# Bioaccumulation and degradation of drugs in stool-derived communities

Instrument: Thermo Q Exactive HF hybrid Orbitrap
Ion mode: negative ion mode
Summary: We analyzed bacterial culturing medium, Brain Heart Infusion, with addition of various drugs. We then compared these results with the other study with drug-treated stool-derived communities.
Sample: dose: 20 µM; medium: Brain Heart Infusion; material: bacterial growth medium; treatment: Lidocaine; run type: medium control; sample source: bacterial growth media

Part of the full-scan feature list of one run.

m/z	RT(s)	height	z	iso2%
197.129	55	5.6e5	-	-
386.114	55	4.4e5	-	-
264.037	55	2.2e5	-	-
275.104	55	1.2e6	-	-
186.040	55	1.0e6	-	-
202.072	55	9.5e5	-	-
505.230	55	8.7e5	1	-
190.076	55	7.7e5	-	-
60.280	55	6.0e5	-	-
263.104	55	5.7e5	-	-
140.035	55	4.6e5	-	-
152.035	55	3.5e5	-	-
273.092	55	2.3e5	-	-
130.992	55	2.0e5	-	-
596.331	55	1.9e5	-	-
198.077	56	1.5e6	1	-
181.050	56	1.2e6	-	-
172.061	56	1.1e6	-	-
135.026	56	6.5e5	-	-
210.016	56	6.4e5	-	-
287.125	56	6.2e5	-	-
245.984	56	6.1e5	-	-
385.071	56	6.0e5	-	-
316.151	56	5.8e5	-	-
60.279	56	5.6e5	-	-
80.964	56	5.4e5	-	-
157.011	56	5.3e5	-	-
362.136	56	5.1e5	-	-
271.095	56	4.9e5	-	-
247.099	56	4.5e5	-	-
242.117	56	4.5e5	-	-
99.925	56	4.2e5	-	-
277.096	56	4.1e5	-	-
229.952	56	3.7e5	-	-
259.001	56	3.5e5	-	-
142.050	56	3.4e5	-	-
269.114	56	3.3e5	-	-
119.034	56	3.2e5	-	-
231.967	56	3.2e5	-	-
204.087	56	2.7e5	-	-
502.231	56	2.7e5	-	-
169.098	56	2.5e5	-	-
122.975	56	2.5e5	-	-
159.007	56	2.4e5	-	-
181.017	56	2.3e5	-	-
175.024	56	2.3e5	-	-
206.013	56	2.2e5	-	-
179.056	56	1.3e6	-	-
330.167	56	1.2e6	1	-
201.038	56	1.2e6	-	-
353.135	56	1.2e6	-	-
366.177	56	7.1e5	-	-
160.061	56	5.4e5	-	-
79.956	56	5.0e5	-	-
350.137	56	4.5e5	-	-
415.220	56	4.0e5	-	-
114.024	56	3.7e5	-	-
223.020	56	3.4e5	-	-
363.141	56	3.1e5	-	-
145.033	56	3.0e5	-	-
161.026	56	2.5e5	-	-
257.005	56	2.2e5	-	-
79.955	56	2.1e5	-	-
201.088	56	1.9e5	-	-
295.111	56	1.5e5	-	-
72.045	56	1.4e5	-	-
232.975	56	1.1e6	-	-
89.260	56	8.4e5	-	-
88.788	56	7.8e5	-	-
156.030	56	6.3e5	-	-
323.007	56	3.7e5	-	-
386.157	56	3.1e5	-	-
278.981	56	2.9e5	-	-
138.019	56	2.4e5	-	-
172.007	56	2.1e5	-	-
281.099	57	1.0e6	-	-
316.121	57	1.0e6	-	-
460.230	57	6.7e5	-	-
308.135	57	4.6e5	-	-
144.959	57	3.1e5	-	-
198.023	57	2.6e5	-	-
186.045	57	1.4e6	-	-
260.970	57	9.9e5	-	-
87.008	57	9.8e5	-	-
94.994	57	6.7e5	-	-
147.032	57	6.7e5	-	-
263.125	57	6.5e5	-	-
206.941	57	4.7e5	-	-
318.137	57	4.0e5	-	-
92.995	57	3.1e5	-	-
410.249	57	2.9e5	-	-
305.023	57	2.6e5	-	-
254.080	58	1.0e6	-	-
290.034	58	8.1e5	-	-
332.096	58	7.1e5	-	-
229.033	58	6.9e5	-	-
146.082	58	3.6e5	-	-
128.071	58	3.5e5	-	-
408.169	58	3.4e5	-	-
147.034	58	4.5e5	-	-
